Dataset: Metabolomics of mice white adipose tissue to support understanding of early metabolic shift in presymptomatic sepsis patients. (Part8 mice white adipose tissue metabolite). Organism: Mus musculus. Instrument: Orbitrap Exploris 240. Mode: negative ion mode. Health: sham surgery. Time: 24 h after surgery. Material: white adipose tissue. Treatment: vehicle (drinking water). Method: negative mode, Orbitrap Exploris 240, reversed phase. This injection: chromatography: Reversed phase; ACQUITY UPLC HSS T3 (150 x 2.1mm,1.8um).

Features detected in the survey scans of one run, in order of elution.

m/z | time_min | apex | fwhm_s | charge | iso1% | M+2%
474.997 | 8.01 | 3.1e4 | 5 | - | - | -
158.893 | 8.01 | 3.0e4 | 9 | - | - | -
189.889 | 8.01 | 2.9e4 | 15 | - | - | -
474.193 | 8.01 | 2.8e4 | 12 | - | - | -
195.139 | 8.02 | 1.1e5 | 3 | - | - | -
219.951 | 8.02 | 7.4e4 | 14 | - | - | -
724.703 | 8.02 | 5.5e4 | 65 | - | - | -
793.690 | 8.02 | 4.0e4 | 59 | - | - | -
87.925 | 8.02 | 3.6e4 | 14 | - | - | -
312.172 | 8.02 | 3.5e4 | 5 | - | - | -
598.780 | 8.02 | 3.5e4 | 12 | - | - | -
481.793 | 8.02 | 3.3e4 | 8 | - | - | -
404.954 | 8.02 | 3.0e4 | 17 | - | - | -
181.907 | 8.02 | 2.8e4 | 12 | - | - | -
126.905 | 8.02 | 2.7e4 | 7 | - | - | -
99.926 | 8.03 | 1.1e5 | 10 | - | - | -
223.901 | 8.03 | 1.0e5 | 24 | - | - | -
235.858 | 8.03 | 6.8e4 | 59 | - | - | -
191.860 | 8.03 | 6.1e4 | 63 | - | - | -
200.859 | 8.03 | 5.9e4 | 5 | - | - | -
183.856 | 8.03 | 5.1e4 | 27 | - | - | -
158.939 | 8.03 | 4.8e4 | 9 | - | - | -
309.172 | 8.03 | 3.7e4 | 5 | - | - | -
338.873 | 8.03 | 3.7e4 | 33 | - | - | -
83.931 | 8.03 | 3.6e4 | 7 | - | - | -
507.876 | 8.03 | 3.6e4 | 12 | - | - | -
142.929 | 8.03 | 2.8e4 | 16 | - | - | -
417.850 | 8.03 | 2.7e4 | 7 | - | - | -
473.996 | 8.04 | 1.2e5 | 7 | - | - | -
207.968 | 8.04 | 6.5e4 | 14 | - | - | -
463.967 | 8.04 | 4.6e4 | 5 | - | - | -
130.875 | 8.04 | 2.9e4 | 5 | - | - | -
860.678 | 8.04 | 2.7e4 | 6 | - | - | -
337.862 | 8.05 | 1.1e5 | 70 | - | - | -
102.934 | 8.05 | 8.8e4 | 10 | - | - | -
373.953 | 8.05 | 6.5e4 | 3 | - | - | -
292.869 | 8.05 | 6.1e4 | 54 | - | - | -
146.935 | 8.05 | 5.5e4 | 70 | - | - | -
619.767 | 8.05 | 5.0e4 | 22 | - | - | -
624.754 | 8.05 | 4.5e4 | 66 | - | - | -
263.866 | 8.05 | 3.5e4 | 12 | - | - | -
802.561 | 8.05 | 3.2e4 | 26 | - | - | -
214.926 | 8.05 | 3.2e4 | 41 | - | - | -
194.082 | 8.06 | 7.5e4 | 4 | - | - | -
492.195 | 8.06 | 6.5e4 | 10 | - | - | -
159.008 | 8.06 | 3.9e4 | 13 | - | - | -
117.000 | 8.06 | 3.7e4 | 24 | - | - | -
309.857 | 8.06 | 3.6e4 | 16 | - | - | -
179.903 | 8.06 | 3.0e4 | 6 | - | - | -
406.847 | 8.07 | 6.6e4 | 76 | - | - | -
204.018 | 8.07 | 4.7e4 | 60 | - | - | -
482.166 | 8.07 | 3.6e4 | 10 | - | - | -
204.897 | 8.07 | 3.0e4 | 12 | - | - | -
289.895 | 8.08 | 4.1e4 | 52 | - | - | -
304.908 | 8.09 | 1.1e5 | 76 | - | - | -
601.323 | 8.09 | 9.1e4 | 3 | - | - | -
435.206 | 8.09 | 8.1e4 | 3 | - | - | -
754.740 | 8.09 | 5.7e4 | 78 | - | - | -
624.707 | 8.09 | 3.9e4 | 52 | - | - | -
192.890 | 8.09 | 3.9e4 | 8 | - | - | -
486.787 | 8.10 | 5.1e4 | 55 | - | - | -
487.994 | 8.10 | 5.1e4 | 5 | - | - | -
502.224 | 8.10 | 5.0e4 | 12 | - | - | -
538.826 | 8.10 | 3.4e4 | 50 | - | - | -
519.778 | 8.10 | 3.4e4 | 12 | - | - | -
511.818 | 8.10 | 3.1e4 | 6 | - | - | -
344.864 | 8.10 | 2.7e4 | 14 | - | - | -
382.012 | 8.11 | 1.1e5 | 3 | - | - | -
362.049 | 8.11 | 1.1e5 | 3 | - | - | -
369.986 | 8.11 | 8.1e4 | 3 | - | - | -
403.021 | 8.11 | 5.9e4 | 3 | - | - | -
371.983 | 8.11 | 5.1e4 | 3 | - | - | -
376.065 | 8.11 | 4.9e4 | 3 | - | - | -
390.873 | 8.11 | 3.4e4 | 16 | - | - | -
602.765 | 8.11 | 3.1e4 | 25 | - | - | -
152.978 | 8.11 | 2.8e4 | 5 | - | - | -
227.165 | 8.13 | 1.4e5 | 3 | - | - | -
346.054 | 8.13 | 8.9e4 | 4 | - | - | -
394.085 | 8.13 | 7.9e4 | 3 | - | - | -
336.025 | 8.13 | 7.1e4 | 3 | - | - | -
404.114 | 8.13 | 6.0e4 | 3 | - | - | -
355.849 | 8.13 | 3.4e4 | 35 | - | - | -
468.816 | 8.13 | 3.2e4 | 7 | - | - | -
318.891 | 8.13 | 3.1e4 | 9 | - | - | -
518.831 | 8.13 | 2.7e4 | 10 | - | - | -
114.949 | 8.13 | 2.7e4 | 5 | - | - | -
457.312 | 8.14 | 1.2e5 | 3 | - | - | -
546.200 | 8.14 | 6.0e4 | 3 | - | - | -
165.844 | 8.14 | 3.5e4 | 26 | - | - | -
218.952 | 8.14 | 3.3e4 | 3 | - | - | -
312.172 | 8.14 | 3.1e4 | 5 | - | - | -
778.710 | 8.15 | 3.4e4 | 6 | - | - | -
124.891 | 8.15 | 3.4e4 | 9 | - | - | -
176.949 | 8.15 | 3.2e4 | 18 | - | - | -
446.161 | 8.16 | 5.5e4 | 34 | - | - | -
489.825 | 8.16 | 4.5e4 | 39 | - | - | -
690.749 | 8.16 | 4.5e4 | 33 | - | - | -
214.926 | 8.16 | 3.6e4 | 3 | - | - | -
178.904 | 8.16 | 3.6e4 | 12 | - | - | -
266.896 | 8.16 | 3.5e4 | 54 | - | - | -
333.865 | 8.16 | 3.1e4 | 10 | - | - | -
87.925 | 8.16 | 2.6e4 | 7 | - | - | -
524.849 | 8.17 | 1.1e5 | 62 | - | - | -
175.962 | 8.17 | 5.5e4 | 7 | - | - | -
147.942 | 8.17 | 4.0e4 | 46 | - | - | -
398.887 | 8.17 | 3.5e4 | 22 | - | - | -
189.940 | 8.17 | 2.7e4 | 7 | - | - | -
483.792 | 8.18 | 4.3e4 | 5 | - | - | -
343.893 | 8.18 | 3.9e4 | 9 | - | - | -
403.849 | 8.18 | 3.5e4 | 16 | - | - | -
186.114 | 8.18 | 3.0e4 | 5 | - | - | -
475.780 | 8.18 | 2.7e4 | 5 | - | - | -
241.145 | 8.18 | 2.7e4 | 3 | - | - | -
420.841 | 8.19 | 1.2e5 | 70 | - | - | -
484.790 | 8.19 | 9.7e4 | 74 | - | - | -
601.762 | 8.19 | 7.3e4 | 80 | - | - | -
200.859 | 8.19 | 5.3e4 | 14 | - | - | -
147.947 | 8.19 | 4.2e4 | 36 | - | - | -
517.779 | 8.19 | 3.6e4 | 64 | - | - | -
790.695 | 8.19 | 3.2e4 | 9 | - | - | -
142.929 | 8.19 | 3.2e4 | 5 | - | - | -
182.902 | 8.19 | 3.0e4 | 22 | - | - | -
522.776 | 8.19 | 2.7e4 | 9 | - | - | -
238.937 | 8.20 | 1.2e5 | 57 | - | - | -
656.715 | 8.20 | 8.6e4 | 36 | - | - | -
295.137 | 8.20 | 7.5e4 | 4 | - | - | -
465.787 | 8.20 | 5.9e4 | 63 | - | - | -
484.834 | 8.20 | 5.8e4 | 65 | - | - | -
556.817 | 8.20 | 5.4e4 | 26 | - | - | -
593.796 | 8.20 | 5.3e4 | 35 | - | - | -
278.890 | 8.20 | 5.1e4 | 66 | - | - | -
147.939 | 8.20 | 3.6e4 | 9 | - | - | -
488.808 | 8.20 | 3.5e4 | 16 | - | - | -
766.695 | 8.20 | 3.4e4 | 11 | - | - | -
394.818 | 8.20 | 3.2e4 | 39 | - | - | -
573.789 | 8.20 | 3.2e4 | 5 | - | - | -
550.800 | 8.20 | 2.9e4 | 12 | - | - | -
102.934 | 8.21 | 8.3e4 | 3 | - | - | -
554.720 | 8.21 | 7.3e4 | 54 | - | - | -
302.912 | 8.21 | 6.4e4 | 48 | - | - | -
191.932 | 8.21 | 6.1e4 | 14 | - | - | -
608.736 | 8.21 | 3.5e4 | 8 | - | - | -
406.862 | 8.21 | 3.1e4 | 25 | - | - | -
89.941 | 8.21 | 2.7e4 | 9 | - | - | -
146.931 | 8.22 | 6.5e4 | 35 | - | - | -
478.777 | 8.22 | 6.3e4 | 83 | - | - | -
141.913 | 8.22 | 4.7e4 | 55 | - | - | -
326.188 | 8.22 | 4.5e4 | 38 | - | - | -
860.678 | 8.22 | 3.9e4 | 6 | - | - | -
186.934 | 8.22 | 3.4e4 | 15 | - | - | -
223.901 | 8.24 | 1.0e5 | 14 | - | - | -
330.827 | 8.24 | 3.4e4 | 9 | - | - | -
414.851 | 8.24 | 3.0e4 | 10 | - | - | -
179.903 | 8.24 | 2.7e4 | 14 | - | - | -
219.951 | 8.25 | 9.7e4 | 14 | - | - | -
451.808 | 8.25 | 3.6e4 | 12 | - | - | -
102.957 | 8.25 | 2.8e4 | 7 | - | - | -
688.753 | 8.26 | 6.8e4 | 78 | - | - | -
744.784 | 8.26 | 3.8e4 | 6 | - | - | -
164.895 | 8.26 | 3.5e4 | 7 | - | - | -
310.931 | 8.27 | 9.1e4 | 61 | - | - | -
102.934 | 8.27 | 6.8e4 | 5 | - | - | -
205.014 | 8.27 | 6.7e4 | 49 | - | - | -
172.909 | 8.27 | 5.7e4 | 39 | - | - | -
209.919 | 8.27 | 3.5e4 | 7 | - | - | -
285.853 | 8.27 | 2.9e4 | 5 | - | - | -
119.033 | 8.27 | 2.9e4 | 12 | - | - | -
525.988 | 8.28 | 1.3e5 | 3 | - | - | -
175.910 | 8.28 | 7.0e4 | 61 | - | - | -
511.793 | 8.28 | 6.4e4 | 15 | - | - | -
536.805 | 8.28 | 6.3e4 | 51 | - | - | -
324.881 | 8.28 | 4.9e4 | 62 | - | - | -
324.908 | 8.28 | 3.9e4 | 36 | - | - | -
288.936 | 8.28 | 3.5e4 | 10 | - | - | -
105.017 | 8.28 | 3.1e4 | 13 | - | - | -
330.899 | 8.28 | 3.1e4 | 5 | - | - | -
594.838 | 8.28 | 2.8e4 | 8 | - | - | -
344.864 | 8.28 | 2.8e4 | 14 | - | - | -
131.944 | 8.28 | 2.7e4 | 6 | - | - | -
738.767 | 8.29 | 4.8e4 | 64 | - | - | -
458.862 | 8.29 | 4.5e4 | 36 | - | - | -
357.922 | 8.29 | 3.0e4 | 12 | - | - | -
141.868 | 8.29 | 2.8e4 | 8 | - | - | -
93.909 | 8.30 | 5.3e4 | 60 | - | - | -
124.891 | 8.30 | 3.0e4 | 8 | - | - | -
202.929 | 8.30 | 2.6e4 | 17 | - | - | -
533.774 | 8.31 | 9.0e4 | 70 | - | - | -
194.924 | 8.31 | 6.4e4 | 81 | - | - | -
136.902 | 8.31 | 5.6e4 | 62 | - | - | -
212.882 | 8.31 | 5.5e4 | 55 | - | - | -
237.930 | 8.31 | 4.4e4 | 37 | - | - | -
616.768 | 8.31 | 3.9e4 | 7 | - | - | -
321.872 | 8.31 | 3.2e4 | 20 | - | - | -
305.910 | 8.31 | 2.8e4 | 9 | - | - | -
679.705 | 8.31 | 2.7e4 | 17 | - | - | -
398.887 | 8.31 | 2.6e4 | 4 | - | - | -
220.896 | 8.32 | 9.5e4 | 55 | - | - | -
494.790 | 8.32 | 9.4e4 | 70 | - | - | -
511.828 | 8.32 | 6.0e4 | 52 | - | - | -
657.749 | 8.32 | 4.7e4 | 47 | - | - | -
